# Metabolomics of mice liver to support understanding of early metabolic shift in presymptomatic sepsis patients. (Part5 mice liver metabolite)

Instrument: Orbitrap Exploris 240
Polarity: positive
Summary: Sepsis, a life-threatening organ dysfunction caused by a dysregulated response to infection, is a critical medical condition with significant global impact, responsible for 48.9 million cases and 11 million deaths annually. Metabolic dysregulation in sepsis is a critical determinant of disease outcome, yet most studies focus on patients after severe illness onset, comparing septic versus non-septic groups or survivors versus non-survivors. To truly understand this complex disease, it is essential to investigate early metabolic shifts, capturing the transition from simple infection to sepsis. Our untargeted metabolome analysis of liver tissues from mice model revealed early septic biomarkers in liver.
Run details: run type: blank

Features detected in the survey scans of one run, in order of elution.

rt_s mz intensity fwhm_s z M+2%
689 600.698 6.4e4 5 - -
689 96.044 6.1e4 4 - -
690 760.465 1.1e5 7 - -
690 426.324 9.5e4 4 - -
690 469.329 9.0e4 27 - -
690 631.392 8.4e4 14 - -
690 514.418 6.6e4 4 - -
690 133.959 6.3e4 9 - -
691 804.489 6.3e4 5 - -
691 355.286 5.1e4 6 - -
691 127.112 7.6e4 20 - -
691 492.364 7.4e4 3 - -
692 548.452 2.2e5 26 1 -
692 269.211 8.1e4 96 - -
692 518.812 7.7e4 6 - -
692 608.386 7.4e4 7 - -
692 106.086 7.1e4 6 - -
692 196.126 6.0e4 6 - -
693 163.075 7.7e4 25 - -
693 177.956 6.5e4 12 - -
693 87.085 8.0e4 10 - -
693 135.969 7.0e4 6 - -
693 747.566 6.7e4 4 - -
693 114.066 6.0e4 5 - -
694 243.195 8.4e4 198 - -
694 579.361 7.7e4 13 - -
694 213.185 7.6e4 23 - -
694 521.773 5.8e4 3 - -
694 199.133 6.5e4 12 - -
694 422.311 5.3e4 10 - -
695 470.351 8.3e4 3 - -
695 467.301 6.8e4 11 - -
695 320.920 6.3e4 5 - -
695 253.946 5.8e4 4 - -
695 268.227 5.8e4 7 - -
696 267.231 7.5e4 20 - -
696 131.070 7.2e4 36 - -
696 174.962 7.1e4 25 - -
696 123.055 6.7e4 4 - -
696 326.147 6.5e4 14 - -
696 85.101 8.0e4 49 - -
696 246.178 7.0e4 34 - -
696 206.988 6.5e4 5 - -
697 445.288 7.0e4 4 - -
697 601.374 5.9e4 8 - -
697 215.126 5.8e4 9 - -
697 716.436 5.5e4 6 - -
698 371.363 2.8e5 5 - -
698 206.089 1.1e5 143 - -
698 300.290 8.0e4 16 - -
698 426.325 9.8e4 7 - -
698 517.778 7.8e4 9 - -
698 187.133 6.9e4 9 - -
698 529.332 6.9e4 4 - -
698 187.096 6.5e4 18 - -
698 73.969 6.1e4 9 - -
698 434.853 6.0e4 4 - -
699 272.258 2.1e5 7 - -
699 340.358 1.8e5 30 - -
699 237.221 1.7e5 6 - -
699 277.214 1.4e5 5 - -
699 377.326 1.4e5 10 - -
699 551.346 9.4e4 14 - -
699 88.022 7.5e4 24 - -
699 404.311 7.0e4 3 - -
699 336.326 6.9e4 26 - -
699 139.075 6.5e4 8 - -
699 181.987 6.2e4 10 - -
699 804.490 5.8e4 7 - -
700 444.405 7.8e4 28 - -
700 190.988 7.2e4 32 - -
700 397.272 7.1e4 8 - -
700 199.133 6.8e4 4 - -
700 155.047 5.3e4 6 - -
700 185.154 6.9e4 11 - -
700 241.180 6.9e4 4 - -
700 532.710 5.3e4 4 - -
701 491.309 1.0e5 27 - -
701 72.044 9.2e4 179 - -
701 106.086 5.7e4 7 - -
702 197.154 7.6e4 35 - -
702 113.096 7.0e4 16 - -
702 193.970 6.6e4 7 - -
702 193.159 6.2e4 5 - -
702 291.195 8.4e4 10 - -
702 129.091 6.7e4 8 - -
702 143.107 6.4e4 12 - -
702 313.310 6.1e4 9 - -
702 200.165 6.0e4 5 - -
703 449.360 1.1e5 40 - -
703 315.134 7.9e4 16 - -
703 518.812 6.4e4 14 - -
703 230.183 6.4e4 23 - -
704 702.536 3.9e5 8 - -
704 393.298 2.5e5 12 1 -
704 747.567 9.6e4 5 - -
704 564.359 7.3e4 25 - -
704 319.284 7.0e4 4 - -
704 402.358 1.2e5 14 - -
704 595.371 8.4e4 5 - -
